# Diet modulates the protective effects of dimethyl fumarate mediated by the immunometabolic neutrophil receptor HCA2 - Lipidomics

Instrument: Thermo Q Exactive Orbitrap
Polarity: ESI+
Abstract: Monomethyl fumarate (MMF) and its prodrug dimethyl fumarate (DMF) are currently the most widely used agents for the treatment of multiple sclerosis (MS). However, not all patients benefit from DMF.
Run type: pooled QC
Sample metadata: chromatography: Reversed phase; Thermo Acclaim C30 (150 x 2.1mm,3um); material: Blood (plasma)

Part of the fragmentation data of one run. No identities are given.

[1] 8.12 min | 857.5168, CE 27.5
m/z | height
:-: | :-:
184.0740 | 100
283.0198 | 16
185.0775 | 12
86.0967 | 5
575.5057 | 2
125.0002 | 2
60.0812 | 1

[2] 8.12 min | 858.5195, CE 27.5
m/z | height
:-: | :-:
184.0739 | 100
283.0198 | 27
185.0776 | 16
186.0785 | 6
86.0967 | 6
576.5084 | 5
91.9514 | 5
284.0231 | 4
607.4707 | 4
146.9817 | 2
89.0600 | 1
125.0001 | 1
436.9649 | 1
71.0858 | 1
109.1021 | 1
77.0669 | 1
85.1013 | 1

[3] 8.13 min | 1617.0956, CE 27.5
m/z | height
:-: | :-:
184.0744 | 100
621.4894 | 21
1278.6942 | 21
1121.3179 | 20
520.3705 | 16
665.4424 | 16
333.2614 | 15
395.7804 | 14
262.5154 | 13
266.1041 | 13

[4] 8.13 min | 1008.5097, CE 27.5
m/z | height
:-: | :-:
91.9516 | 100
621.4836 | 48
745.4725 | 39
804.5448 | 32
146.9823 | 24
86.0970 | 19
801.2704 | 12
129.0472 | 11
437.6655 | 11
70.0127 | 10

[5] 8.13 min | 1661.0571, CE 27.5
m/z | height
:-: | :-:
621.4868 | 100
146.9817 | 55
997.2571 | 39
376.0956 | 29
232.3937 | 27
307.8304 | 25
130.0117 | 20
153.7849 | 20
145.9890 | 20
138.8686 | 18

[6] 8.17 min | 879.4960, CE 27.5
m/z | height
:-: | :-:
286.9910 | 100
696.5053 | 40
146.9822 | 40
91.9526 | 19
86.0966 | 14
879.4955 | 14
305.0020 | 8
695.4968 | 7
268.9789 | 6
461.2027 | 5
840.9224 | 5
320.8851 | 5
761.9233 | 5
66.8935 | 4
123.9870 | 4

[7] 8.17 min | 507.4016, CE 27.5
m/z | height
:-: | :-:
507.4039 | 100
91.9537 | 29
91.9477 | 18
188.8200 | 11
347.9414 | 11
85.9031 | 10
237.1035 | 10
88.9390 | 10
94.9488 | 9
62.9186 | 7

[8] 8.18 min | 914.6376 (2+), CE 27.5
m/z | height
:-: | :-:
914.6299 | 100
309.2796 | 89
595.4754 | 54
778.5413 | 44
719.4671 | 32
146.9823 | 24
804.5607 | 19
646.4944 | 18
133.0860 | 13
226.4879 | 11
315.1233 | 11
237.4811 | 11
237.2925 | 10
163.0874 | 9
167.3381 | 8
154.2704 | 8
141.0201 | 8

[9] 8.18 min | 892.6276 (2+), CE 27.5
m/z | height
:-: | :-:
309.2802 | 100
1278.6097 | 16
1554.0460 | 16
900.9902 | 15
288.0108 | 10
133.0872 | 7
122.9852 | 7

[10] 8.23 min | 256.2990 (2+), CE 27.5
m/z | height
:-: | :-:
256.3006 | 100
483.3969 | 1
91.9520 | 1
466.1180 | 1
169.7526 | 1
140.6177 | 1
70.1597 | 1
87.1288 | 1
86.6878 | 1
196.3239 | 1
128.3445 | 1
63.8727 | 1
158.6606 | 1
109.4980 | 1
56.2900 | 1
52.9184 | 1
50.9459 | 1

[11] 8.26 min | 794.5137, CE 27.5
m/z | height
:-: | :-:
184.0741 | 100
86.0967 | 5
162.9556 | 2
125.0004 | 1
91.9521 | 1

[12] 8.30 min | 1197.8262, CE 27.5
m/z | height
:-: | :-:
565.2346 | 100
564.2334 | 95
219.1752 | 81
677.3577 | 71
91.9512 | 67
733.4199 | 52
676.3560 | 45
563.2255 | 42
220.1785 | 40
621.2981 | 33
732.4161 | 32
678.3570 | 31
566.2383 | 27
734.4268 | 26
619.2921 | 19
731.2982 | 18
1087.2773 | 18
1112.2605 | 18
146.9826 | 18
673.9051 | 17
370.1140 | 15
110.1112 | 13

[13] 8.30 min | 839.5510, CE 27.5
m/z | height
:-: | :-:
91.9519 | 100
146.9820 | 50
86.0967 | 29
170.2122 | 24
262.0363 | 22

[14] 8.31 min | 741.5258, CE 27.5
m/z | height
:-: | :-:
184.0740 | 100
185.0775 | 13
600.5093 | 8
86.0966 | 4
91.9482 | 4
81.0702 | 4
91.9547 | 3
95.0859 | 3
67.0547 | 2
125.0003 | 2
109.1015 | 1
123.1169 | 1
121.1022 | 1
178.8801 | 1
264.2420 | 1

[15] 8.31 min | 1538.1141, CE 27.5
m/z | height
:-: | :-:
184.0741 | 100
298.6831 | 6
165.5949 | 6
240.3570 | 6
324.3436 | 5

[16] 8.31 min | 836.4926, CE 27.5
m/z | height
:-: | :-:
595.4752 | 100
184.0738 | 95
146.9823 | 89
91.9499 | 61
86.0968 | 41
185.0768 | 35
719.4624 | 30
91.9555 | 27
186.0790 | 25
471.8268 | 19
778.5301 | 17
770.4260 | 17
374.9302 | 17
231.9005 | 15
202.8042 | 14
70.0189 | 14

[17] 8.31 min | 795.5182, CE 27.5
m/z | height
:-: | :-:
184.0740 | 100
185.0777 | 11
86.0967 | 6
91.9536 | 2
162.9564 | 2
125.0001 | 1
91.9475 | 1

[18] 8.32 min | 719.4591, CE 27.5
m/z | height
:-: | :-:
184.0739 | 100
91.9531 | 27
146.9823 | 24
595.4704 | 11
697.4043 | 11
685.1063 | 11
443.4893 | 10
185.0768 | 10
632.0524 | 9
290.8373 | 9
84.9604 | 8
62.9627 | 8

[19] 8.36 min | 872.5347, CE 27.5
m/z | height
:-: | :-:
621.4861 | 100
146.9821 | 95
91.9515 | 51
86.0968 | 42
745.4726 | 38
804.5474 | 22
658.2072 | 18
599.5013 | 17
335.9194 | 16
646.8225 | 15
254.0319 | 14
112.0965 | 14
98.1143 | 12

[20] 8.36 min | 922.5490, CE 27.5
m/z | height
:-: | :-:
91.9500 | 100
671.4995 | 92
86.0966 | 44
795.4871 | 35
295.9194 | 29
473.7488 | 28
385.3477 | 27
271.2400 | 26

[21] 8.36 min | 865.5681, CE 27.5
m/z | height
:-: | :-:
184.0741 | 100
91.9541 | 64
475.6701 | 29
148.1718 | 21
79.9021 | 21
62.9394 | 19

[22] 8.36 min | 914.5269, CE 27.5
m/z | height
:-: | :-:
91.9513 | 100
646.4874 | 58
309.2790 | 33
146.9821 | 30
770.4758 | 26
485.8018 | 25
308.9446 | 23
803.5364 | 23
404.2623 | 22

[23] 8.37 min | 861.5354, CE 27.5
m/z | height
:-: | :-:
91.9492 | 100
542.4846 | 93
91.9550 | 72
184.0737 | 53
77.0019 | 38

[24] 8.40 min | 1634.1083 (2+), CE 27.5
m/z | height
:-: | :-:
645.4875 | 100
769.4803 | 63
828.5537 | 58
623.5055 | 11
513.2346 | 2
646.4944 | 2
820.5895 | 1
441.2401 | 1
770.4828 | 1

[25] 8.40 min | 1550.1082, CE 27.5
m/z | height
:-: | :-:
184.0739 | 100
198.0895 | 3
542.4965 | 3
806.5698 | 3
1315.5251 | 3
954.9225 | 2
125.0000 | 2
1055.0619 | 2
672.9644 | 2
324.0723 | 2
146.9814 | 1
117.5146 | 1
201.1248 | 1
134.3574 | 1
144.5614 | 1

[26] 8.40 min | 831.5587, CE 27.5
m/z | height
:-: | :-:
146.9822 | 100
648.4985 | 93
184.0738 | 65
86.0967 | 40
91.9525 | 32
647.4960 | 28
646.4861 | 15
626.5168 | 13
87.1000 | 13
147.9854 | 12
772.4923 | 9
148.9866 | 9
831.5693 | 6
185.0777 | 5
645.4758 | 5
109.1018 | 5
72.0550 | 4
95.0859 | 3
207.2458 | 3
310.0860 | 3
80.0778 | 3

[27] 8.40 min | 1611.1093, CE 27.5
m/z | height
:-: | :-:
184.0738 | 100
645.4897 | 23
646.4897 | 12
146.9819 | 10
769.4821 | 7
621.4885 | 6
828.5560 | 6
622.4945 | 4
770.4848 | 4
198.0907 | 4
595.4748 | 4
623.5009 | 3
124.9997 | 3
806.5711 | 3
1512.8785 | 3
1512.4767 | 3
746.4750 | 2
911.9485 | 2
647.4973 | 2
495.1905 | 2
591.6738 | 2
327.9249 | 2
409.9190 | 2
350.2925 | 2
150.3734 | 2
196.0084 | 2
165.5781 | 1
152.5317 | 1
130.7614 | 1
115.0724 | 1
121.1506 | 1

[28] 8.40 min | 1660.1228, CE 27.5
m/z | height
:-: | :-:
645.4871 | 100
671.5004 | 91
769.4856 | 44
146.9817 | 36
795.4910 | 31
828.5541 | 28
646.4907 | 22
897.6199 | 15
184.0733 | 14
530.8154 | 13
780.7194 | 13
777.6635 | 13
321.0591 | 12
211.1686 | 10
263.0698 | 10
127.1849 | 9
163.3614 | 8

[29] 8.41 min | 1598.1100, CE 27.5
m/z | height
:-: | :-:
184.0738 | 100
645.4921 | 78
146.9814 | 49
542.4943 | 41
769.4830 | 40
828.5656 | 34
609.4855 | 25
646.4933 | 22
1497.2756 | 22
666.4755 | 20
748.2007 | 18
364.4819 | 18
338.5447 | 17
577.1190 | 17
258.4839 | 16
474.4242 | 16
424.2426 | 15
310.5104 | 14
226.0346 | 14
175.3731 | 13
182.8982 | 12
170.5899 | 11

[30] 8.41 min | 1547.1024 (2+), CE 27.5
m/z | height
:-: | :-:
666.4948 | 100
645.4902 | 93
646.4939 | 69
1028.0931 | 69
828.5620 | 67
1082.2484 | 67
542.4954 | 62
629.8629 | 55
779.0070 | 54
380.4408 | 51
766.1113 | 48
339.9015 | 46
244.8163 | 36
